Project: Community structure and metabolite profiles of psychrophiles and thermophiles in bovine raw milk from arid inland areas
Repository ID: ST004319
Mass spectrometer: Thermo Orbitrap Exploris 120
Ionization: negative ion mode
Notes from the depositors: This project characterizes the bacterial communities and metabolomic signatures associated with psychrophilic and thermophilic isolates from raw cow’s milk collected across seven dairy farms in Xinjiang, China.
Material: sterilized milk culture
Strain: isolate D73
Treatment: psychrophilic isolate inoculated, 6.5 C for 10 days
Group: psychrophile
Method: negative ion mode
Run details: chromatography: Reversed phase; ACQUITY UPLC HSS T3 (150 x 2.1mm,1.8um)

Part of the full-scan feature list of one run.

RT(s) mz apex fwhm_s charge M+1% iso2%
2 112.9859 1.7e5 3 - - -
3 173.0360 1.5e4 3 - - -
5 194.9245 2.3e4 7 - - -
5 210.9723 1.4e4 12 - - -
5 130.9989 1.3e4 7 - - -
5 353.8576 1.2e4 10 - - -
6 166.0231 1.2e4 5 - - -
6 195.8942 1.4e4 7 - - -
7 101.0247 1.1e5 4 - - -
7 376.8874 1.4e4 11 - - -
7 198.0044 1.2e4 6 - - -
8 174.9888 1.3e4 2 - - -
8 183.0302 1.2e4 6 - - -
9 151.0615 1.2e4 13 - - -
10 194.8865 1.7e4 7 - - -
10 173.0558 2.2e4 13 - - -
11 116.9234 2.2e4 7 - - -
12 343.7985 1.2e4 11 - - -
12 397.7636 4.2e4 19 - - -
12 276.8783 1.3e4 10 - - -
12 400.7632 6.4e4 20 - - -
12 399.7633 3.5e4 17 - - -
13 101.0247 1.2e5 3 - - -
13 145.0985 1.3e4 23 - - -
13 258.9213 1.3e4 8 - - -
13 394.7648 3.6e4 23 - - -
13 198.0044 1.4e4 6 - - -
13 205.0718 1.3e4 4 - - -
13 396.7631 2.7e4 13 - - -
14 292.8372 1.6e4 11 - - -
14 100.9338 3.5e4 15 - - -
14 388.8816 1.5e4 19 - - -
15 194.9213 3.2e4 31 - - -
15 372.8087 1.9e4 13 - - -
15 398.7625 4.2e4 34 - - -
15 195.8942 1.5e4 3 - - -
15 218.8528 1.3e4 16 - - -
15 315.9368 1.2e4 4 - - -
16 293.8913 1.4e4 6 - - -
16 157.0872 1.4e4 17 - - -
16 394.8841 1.3e4 7 - - -
16 151.0615 1.2e4 4 - - -
16 101.0247 1.2e5 4 - - -
16 193.0509 1.3e4 3 - - -
16 402.7650 2.7e4 15 - - -
17 426.9860 1.3e4 23 - - -
18 194.8909 3.2e4 25 - - -
18 177.8954 1.7e4 14 - - -
18 319.8479 1.3e4 10 - - -
18 188.0649 1.2e4 2 - - -
19 194.9175 8.6e4 14 - - -
20 364.8897 2.0e4 24 - - -
20 332.8508 1.4e4 3 - - -
20 447.8489 1.9e4 7 - - -
20 425.0706 1.3e4 21 - - -
21 310.9025 5.6e4 29 - - -
21 383.0087 1.2e4 20 - - -
21 182.0100 1.2e4 10 - - -
21 467.8599 1.3e4 6 - - -
21 143.0716 1.2e4 10 - - -
21 155.9941 1.2e4 6 - - -
22 401.7630 1.5e4 18 - - -
22 337.8987 1.3e4 8 - - -
22 112.0043 1.3e4 11 - - -
22 121.0298 3.3e4 17 - - -
22 137.0358 1.3e4 5 - - -
22 164.9573 1.3e4 5 - - -
22 303.0041 1.2e4 4 - - -
23 187.1090 1.2e4 10 - - -
23 102.0280 1.4e4 7 - - -
24 194.9169 1.0e5 24 - - -
24 234.9219 1.6e4 18 - - -
24 156.9445 1.3e4 9 - - -
25 314.8585 1.3e4 20 - - -
25 378.8152 1.2e4 15 - - -
25 425.9893 1.9e4 10 - - -
26 491.3420 5.2e4 2 1 43 -
26 394.8841 1.3e4 10 - - -
26 321.0000 1.2e4 6 - - -
27 140.0356 1.6e4 11 - - -
27 391.8828 1.6e4 14 - - -
27 195.8942 1.3e4 3 - - -
27 470.8598 1.6e4 22 - - -
27 129.0559 1.4e5 3 - - -
27 133.0509 1.4e4 12 - - -
27 173.0357 1.9e4 4 - - -
27 396.8658 1.3e4 12 - - -
28 288.9093 4.6e4 25 - - -
28 390.8816 2.2e4 36 - - -
28 287.9119 1.9e4 12 - - -
29 286.9124 9.4e4 30 - - -
29 205.0355 1.4e4 19 - - -
29 373.0076 1.5e4 8 - - -
29 254.8841 1.3e4 15 - - -
29 416.9266 1.3e4 2 - - -
29 361.0269 1.3e4 27 - - -
29 157.0508 1.3e4 5 - - -
29 174.9616 1.2e4 13 - - -
29 129.0559 1.5e5 2 - - -
29 173.0556 2.5e4 2 - - -
